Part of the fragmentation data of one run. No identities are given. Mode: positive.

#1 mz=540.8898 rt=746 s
(200.951,999)
(226.950,151)
(135.003,145)
(268.950,110)
(496.322,110)
(249.916,108)
(158.964,104)
(301.315,95)
(283.284,89)
(202.954,81)
(453.289,81)
(251.113,77)
(403.215,77)
(307.890,72)
(538.573,70)
(485.243,66)
(537.580,62)
(501.398,60)
(417.880,56)
(132.956,50)
(129.988,39)
(201.107,39)
(475.329,39)
(201.005,37)

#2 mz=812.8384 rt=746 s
(150.128,999)
(226.952,315)
(472.904,259)
(404.914,234)
(608.885,207)
(151.126,203)
(294.933,182)
(362.917,175)
(379.910,162)
(200.953,155)
(158.968,153)
(336.925,153)
(676.862,151)
(304.092,135)
(402.947,126)
(583.909,126)
(474.928,124)
(158.859,122)
(469.924,119)
(474.955,117)
(624.844,117)
(665.552,112)
(741.038,112)
(135.108,110)
(341.171,110)
(566.887,110)
(610.884,110)
(284.935,108)
(606.789,106)
(401.953,101)
(177.120,97)
(537.893,97)
(589.143,95)
(265.958,92)
(473.565,92)
(680.851,92)

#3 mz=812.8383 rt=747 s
(150.128,999)
(472.903,369)
(226.952,323)
(151.131,277)
(294.935,240)
(540.885,236)
(610.878,221)
(404.910,206)
(608.880,204)
(336.935,188)
(541.898,150)
(270.969,138)
(310.914,134)
(542.901,131)
(538.263,125)
(582.890,125)
(158.959,121)
(674.902,119)
(337.709,117)
(200.951,111)
(401.929,111)
(353.061,108)
(109.103,106)
(492.852,106)
(394.886,104)
(296.145,98)
(469.925,98)
(201.949,92)
(337.939,83)
(410.871,83)
(430.914,83)
(447.882,83)
(479.848,81)
(768.969,81)
(440.145,79)
(474.917,79)

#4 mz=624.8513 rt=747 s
(226.952,999)
(216.922,805)
(200.952,581)
(217.941,317)
(158.965,252)
(404.918,242)
(366.891,174)
(623.337,164)
(333.200,161)
(218.923,151)
(352.891,148)
(554.877,148)
(227.954,141)
(329.227,133)
(192.061,131)
(130.160,128)
(356.900,126)
(362.934,126)
(381.298,123)
(410.859,123)
(556.866,123)
(265.964,121)
(292.941,121)
(480.205,121)
(487.446,121)
(162.951,118)
(340.344,118)
(420.883,118)
(623.302,116)
(219.056,113)
(298.912,113)
(312.981,113)
(354.891,113)
(182.083,111)
(294.937,111)
(336.929,111)

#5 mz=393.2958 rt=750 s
(184.130,999)
(179.141,816)
(293.136,749)
(150.028,716)
(158.962,699)
(269.067,682)
(203.008,666)
(322.141,666)
(226.949,633)
(331.155,549)
(223.187,533)
(242.041,400)

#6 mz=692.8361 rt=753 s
(226.951,999)
(352.899,441)
(216.923,355)
(362.942,355)
(158.963,333)
(218.921,263)
(336.929,238)
(200.952,219)
(419.273,190)
(477.011,187)
(430.905,178)
(437.141,174)
(489.902,174)
(268.963,171)
(608.885,171)
(243.940,168)
(352.991,162)
(135.000,159)
(265.956,159)
(345.123,155)
(691.184,155)
(633.496,152)
(690.200,149)
(294.928,146)
(413.256,146)
(690.436,146)
(202.985,143)
(411.130,143)
(364.935,140)
(342.875,133)
(547.068,133)
(286.900,130)
(354.900,130)
(252.124,127)
(321.146,127)
(487.232,127)

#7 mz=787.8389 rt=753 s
(226.951,999)
(243.940,798)
(158.966,470)
(446.900,451)
(294.941,334)
(379.906,334)
(514.892,321)
(378.917,318)
(200.951,309)
(362.929,236)
(216.920,202)
(603.432,195)
(520.013,189)
(540.898,189)
(135.002,180)
(428.199,176)
(336.918,173)
(515.891,170)
(430.917,167)
(521.866,164)
(693.608,164)
(516.904,161)
(554.738,161)
(583.232,161)
(724.801,158)
(447.894,154)
(481.996,151)
(517.896,151)
(242.922,148)
(381.917,145)
(785.091,145)
(239.969,142)
(244.973,142)
(268.944,142)
(285.100,139)
(413.964,139)

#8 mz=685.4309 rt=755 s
(685.434,999)
(226.955,541)
(619.528,241)
(311.931,220)
(430.923,186)
(158.966,183)
(407.878,183)
(159.973,172)
(682.437,172)
(437.192,169)
(502.899,169)
(422.893,162)
(362.918,158)
(395.925,158)
(336.927,155)
(465.959,155)
(210.884,148)
(493.195,148)
(494.836,145)
(556.902,145)
(136.110,141)
(443.930,141)
(129.986,138)
(342.887,138)
(488.869,138)
(200.958,134)
(379.007,134)
(413.285,134)
(260.160,131)
(265.967,131)
(282.951,131)
(598.886,131)
(638.823,131)
(680.855,131)
(615.885,121)
(668.583,121)

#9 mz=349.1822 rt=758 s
(349.181,999)
(137.114,215)
(137.091,158)
(150.143,156)
(109.066,139)
(216.044,129)
(240.051,116)
(243.054,116)
(307.177,109)
(276.154,104)
(213.137,92)
(191.174,47)

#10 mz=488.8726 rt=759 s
(158.965,999)
(226.949,602)
(216.919,301)
(487.274,254)
(218.917,238)
(203.104,225)
(217.086,216)
(251.128,212)
(135.041,206)
(90.976,203)
(465.311,200)
(135.002,197)
(148.932,178)
(487.318,178)
(150.127,171)
(163.060,171)
(201.010,171)
(226.978,168)
(214.989,165)
(129.984,162)
(294.939,155)
(189.042,152)
(225.108,152)
(230.929,152)
(333.167,149)
(429.236,149)
(483.323,146)
(352.978,143)
(201.959,140)
(200.948,133)
(248.131,130)
(279.884,127)
(107.969,124)
(381.285,124)
(415.202,124)
(487.365,124)

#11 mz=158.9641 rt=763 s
(146.084,999)
(145.074,602)
(119.078,188)
(118.053,172)
(104.054,165)
(135.104,104)
(144.063,104)
(130.060,67)

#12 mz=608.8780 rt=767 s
(200.953,999)
(226.948,142)
(158.967,133)
(270.972,107)
(336.928,98)
(174.955,88)
(316.878,83)
(391.164,77)
(267.120,74)
(253.118,70)
(311.928,70)
(150.124,66)
(503.055,66)
(265.977,61)
(294.925,56)
(295.090,56)
(435.276,54)
(226.974,52)
(393.237,52)
(475.258,52)
(572.394,52)
(571.552,51)
(268.961,50)
(401.241,50)
(280.906,49)
(546.442,49)
(313.166,47)
(453.877,46)
(345.121,45)
(480.801,42)
(606.410,41)
(202.162,31)
(221.073,29)
(336.013,29)
(201.159,27)
(211.909,22)

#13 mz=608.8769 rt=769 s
(200.952,999)
(268.946,183)
(243.941,108)
(378.910,108)
(158.964,103)
(336.926,102)
(349.199,100)
(606.723,97)
(265.968,91)
(325.201,91)
(135.000,88)
(132.994,85)
(345.194,85)
(277.146,84)
(174.956,79)
(453.834,78)
(404.912,75)
(197.979,72)
(268.971,72)
(321.094,72)
(230.931,69)
(311.941,67)
(366.272,66)
(523.255,66)
(226.953,64)
(362.932,64)
(556.851,64)
(607.356,64)
(449.955,63)
(240.911,57)
(373.891,57)
(415.331,54)
(607.267,54)
(310.969,51)
(448.832,46)
(448.896,46)

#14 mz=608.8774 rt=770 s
(336.928,999)
(200.953,992)
(270.983,314)
(404.915,268)
(226.950,198)
(135.056,177)
(494.190,147)
(472.898,144)
(197.971,137)
(337.935,135)
(158.973,133)
(258.900,130)
(607.346,128)
(226.758,119)
(385.884,114)
(606.488,114)
(388.841,109)
(546.428,105)
(363.167,102)
(342.247,100)
(409.032,100)
(372.949,98)
(606.437,98)
(483.380,95)
(539.282,95)
(201.955,93)
(243.944,93)
(265.964,93)
(401.843,93)
(518.899,93)
(268.961,88)
(336.002,84)
(340.181,84)
(545.205,84)
(580.340,84)
(336.224,77)

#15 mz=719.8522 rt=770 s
(226.953,999)
(158.964,320)
(432.917,233)
(378.914,198)
(480.919,189)
(404.919,162)
(294.938,158)
(329.171,137)
(346.105,135)
(175.035,130)
(175.973,130)
(90.975,126)
(295.945,111)
(311.922,111)
(351.203,111)
(687.669,111)
(393.000,105)
(260.925,101)
(413.261,101)
(430.903,101)
(717.637,99)
(385.177,97)
(540.906,97)
(573.176,97)
(265.970,95)
(310.927,93)
(243.940,90)
(325.287,90)
(421.907,90)
(451.290,90)
(652.223,88)
(373.202,86)
(585.380,86)
(312.972,84)
(447.909,84)
(241.962,80)

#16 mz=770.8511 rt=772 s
(226.953,999)
(294.939,425)
(430.913,317)
(362.925,305)
(158.966,111)
(363.929,93)
(253.732,92)
(150.135,80)
(352.323,79)
(596.390,64)
(310.930,63)
(706.611,61)
(499.935,60)
(249.163,59)
(319.075,59)
(498.912,59)
(298.061,57)
(758.813,57)
(363.975,56)
(259.919,54)
(740.755,54)
(265.963,53)
(227.956,52)
(244.983,52)
(702.855,51)
(388.417,50)
(431.923,50)
(434.939,50)
(404.921,48)
(442.212,48)
(474.919,48)
(304.086,44)
(365.267,44)
(598.847,44)
(433.227,43)
(558.881,43)

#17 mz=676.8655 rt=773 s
(336.927,999)
(404.923,466)
(200.951,318)
(472.902,202)
(362.928,195)
(608.870,191)
(226.950,172)
(158.965,168)
(474.916,161)
(176.100,155)
(540.898,146)
(229.023,135)
(402.366,129)
(447.897,116)
(674.384,112)
(590.843,107)
(270.971,105)
(553.025,105)
(650.868,105)
(268.971,103)
(521.168,103)
(306.210,101)
(542.105,101)
(542.378,101)
(446.914,99)
(634.850,99)
(336.991,97)
(496.847,97)
(611.074,95)
(656.774,95)
(541.883,90)
(228.235,88)
(471.218,88)
(363.937,86)
(338.926,84)
(674.461,84)

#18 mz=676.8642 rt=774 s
(200.953,999)
(336.928,572)
(226.954,392)
(265.959,331)
(270.976,182)
(674.199,170)
(243.948,167)
(337.203,164)
(174.953,159)
(149.134,147)
(403.253,147)
(384.853,144)
(269.972,137)
(404.941,137)
(256.967,134)
(344.866,134)
(474.938,134)
(146.981,129)
(329.128,126)
(378.921,124)
(227.956,121)
(326.901,121)
(197.985,119)
(607.391,119)
(268.942,116)
(509.836,116)
(228.948,114)
(242.926,114)
(404.909,111)
(259.926,109)
(625.798,109)
(290.873,106)
(308.231,106)
(521.341,106)
(150.124,101)
(301.220,99)

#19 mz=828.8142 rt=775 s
(226.952,999)
(352.904,501)
(294.936,383)
(336.931,383)
(422.885,316)
(216.930,272)
(488.867,259)
(420.895,232)
(227.962,222)
(404.913,222)
(430.909,212)
(312.012,209)
(200.952,195)
(431.909,195)
(573.834,195)
(498.918,185)
(164.146,182)
(624.863,182)
(162.126,178)
(557.909,168)
(754.785,168)
(277.110,165)
(282.948,165)
(418.049,165)
(668.851,165)
(342.877,161)
(362.925,161)
(692.867,161)
(249.185,158)
(761.855,155)
(162.049,151)
(284.909,151)
(353.894,151)
(556.875,148)
(313.050,145)
(353.030,145)

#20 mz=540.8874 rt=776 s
(200.951,999)
(129.983,280)
(132.989,201)
(135.005,199)
(237.113,194)
(331.898,162)
(268.960,146)
(226.948,139)
(372.186,139)
(270.979,123)
(237.162,118)
(256.060,118)
(203.065,115)
(158.963,110)
(522.316,107)
(277.138,102)
(199.004,99)
(106.948,97)
(329.217,92)
(539.345,89)
(446.889,71)
(337.092,50)

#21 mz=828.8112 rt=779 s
(226.953,999)
(420.885,947)
(336.928,569)
(430.913,547)
(362.921,469)
(354.897,439)
(216.928,426)
(498.906,391)
(488.876,300)
(404.917,287)
(582.874,282)
(406.958,269)
(423.953,265)
(352.893,261)
(284.906,256)
(422.885,243)
(729.854,243)
(353.913,239)
(420.947,239)
(650.848,239)
(218.919,235)
(566.889,230)
(242.929,226)
(150.131,221)
(431.911,221)
(423.871,213)
(493.093,213)
(624.126,213)
(421.889,204)
(811.691,204)
(718.868,200)
(157.991,195)
(158.958,195)
(200.959,195)
(625.006,195)
(286.909,191)

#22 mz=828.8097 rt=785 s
(226.950,999)
(294.933,591)
(420.884,512)
(430.914,428)
(227.953,346)
(362.930,324)
(352.900,301)
(354.899,284)
(158.961,250)
(336.923,242)
(337.942,239)
(200.952,236)
(284.915,236)
(488.874,217)
(216.918,211)
(540.885,200)
(498.906,197)
(228.961,169)
(298.907,169)
(624.839,155)
(490.855,152)
(609.883,149)
(270.973,146)
(295.942,146)
(404.911,146)
(410.853,146)
(650.809,144)
(268.939,141)
(419.867,138)
(231.131,135)
(547.856,135)
(625.881,124)
(803.815,121)
(243.937,118)
(464.932,118)
(476.773,118)

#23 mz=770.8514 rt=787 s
(226.952,999)
(362.927,600)
(430.916,418)
(294.938,145)
(158.964,100)
(498.905,76)
(566.899,75)
(431.915,53)
(227.958,52)
(363.929,52)
(354.894,44)
(228.964,42)
(429.091,42)
(410.091,39)
(216.927,38)
(364.932,38)
(442.878,37)
(472.914,37)
(432.986,36)
(90.975,35)
(366.867,35)
(582.845,35)
(623.236,35)
(311.928,34)
(516.866,34)
(436.864,33)
(514.890,32)
(366.238,31)
(337.934,31)
(312.951,30)
(598.854,30)
(634.868,30)
(253.137,30)
(432.913,30)
(666.850,30)
(432.863,28)

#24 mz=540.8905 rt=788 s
(200.953,999)
(226.950,190)
(158.964,134)
(242.937,68)
(310.930,66)
(274.103,59)
(201.955,57)
(177.071,50)
(175.960,48)
(378.829,45)
(362.932,41)
(470.364,41)
(381.176,37)
(477.326,35)
(336.927,34)
(135.003,32)
(227.962,31)
(475.333,31)
(330.852,30)
(484.400,30)
(162.945,29)
(337.923,26)
(447.489,26)
(202.001,25)
(268.942,25)
(378.914,25)
(174.953,23)
(451.252,23)
(367.179,22)
(442.887,22)
(473.429,22)
(539.324,22)
(442.196,21)
(538.192,21)
(507.834,20)
(254.160,19)

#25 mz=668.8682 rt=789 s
(226.950,999)
(394.889,390)
(396.876,387)
(430.910,363)
(158.963,339)
(362.927,337)
(200.951,246)
(530.862,246)
(566.914,244)
(294.934,175)
(498.904,175)
(544.925,175)
(195.110,167)
(632.370,159)
(650.863,151)
(336.924,148)
(634.901,146)
(264.938,143)
(331.906,140)
(366.892,140)
(363.936,138)
(502.889,135)
(326.898,132)
(378.913,132)
(404.925,132)
(295.157,125)
(393.294,125)
(242.922,119)
(406.836,119)
(459.425,119)
(638.857,119)
(306.903,117)
(395.097,117)
(260.901,114)
(447.904,114)
(160.969,111)

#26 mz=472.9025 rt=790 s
(200.952,999)
(174.955,325)
(226.951,283)
(158.964,266)
(147.050,197)
(389.327,194)
(135.000,174)
(403.192,168)
(471.356,168)
(310.923,161)
(208.889,155)
(262.921,155)
(213.054,148)
(322.278,141)
(244.943,138)
(190.924,128)
(337.158,125)
(278.914,108)
(198.921,105)
(317.870,105)
(280.899,102)
(466.392,99)
(265.872,95)

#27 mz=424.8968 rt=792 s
(220.935,999)
(288.921,168)
(232.931,164)
(158.967,143)
(218.924,122)
(278.901,122)
(390.738,122)
(216.926,120)
(357.146,111)
(347.806,109)
(295.195,107)
(188.920,105)
(203.911,103)
(283.902,103)
(423.199,101)
(168.935,99)
(264.133,97)
(226.946,90)
(289.924,86)
(391.037,84)
(200.952,82)
(214.888,82)
(222.935,82)
(312.912,78)
(271.890,76)
(290.913,76)
(418.881,73)
(423.273,73)
(228.957,69)
(369.210,69)
(275.987,67)
(380.899,65)
(422.303,63)
(330.866,59)
(224.922,55)
(353.122,46)

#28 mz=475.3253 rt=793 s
(475.322,999)
(214.920,115)
(327.123,102)
(180.955,97)
(300.920,91)
(135.009,86)
(262.914,81)
(284.942,78)
(188.914,76)
(256.899,74)
(314.868,74)
(304.905,70)
(376.901,70)
(318.875,68)
(164.110,65)
(387.852,63)
(226.946,62)
(327.148,62)
(292.895,58)
(194.932,55)
(469.448,55)
(423.862,53)
(455.874,52)
(334.877,50)
(278.901,49)
(293.164,47)
(406.828,40)
(371.166,39)
(285.789,37)
(250.937,32)
(285.349,32)
(298.892,31)
(391.399,26)

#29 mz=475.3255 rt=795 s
(475.323,999)
(278.900,116)
(206.931,113)
(276.923,110)
(248.951,108)
(342.860,101)
(220.939,92)
(273.147,82)
(158.960,81)
(194.938,81)
(240.085,79)
(348.844,79)
(236.926,72)
(396.834,70)
(240.879,69)
(426.891,69)
(330.851,67)
(384.328,67)
(416.218,67)
(473.353,64)
(281.051,63)
(282.906,63)
(348.885,63)
(388.164,61)
(448.835,61)
(314.875,60)
(202.928,55)
(214.920,55)
(295.262,55)
(220.998,53)
(256.898,53)
(188.908,52)
(141.098,50)
(310.915,49)
(427.857,47)
(384.874,46)

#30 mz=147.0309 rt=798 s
(135.103,999)
(124.015,577)
(106.004,490)
(120.081,403)
(134.096,354)
(103.956,251)
(68.073,226)
(132.082,205)
(122.021,189)
(98.959,168)
(133.071,168)
(107.008,155)
(134.942,146)
(107.071,133)
(136.105,127)
(123.960,124)
(119.071,115)

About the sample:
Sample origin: Acropora yongei
Acquired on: maXis
Run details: extract: 70% methanol; method: C18 UPLC, positive ESI, maXis Q-TOF; material: coral tissue extract
Dataset: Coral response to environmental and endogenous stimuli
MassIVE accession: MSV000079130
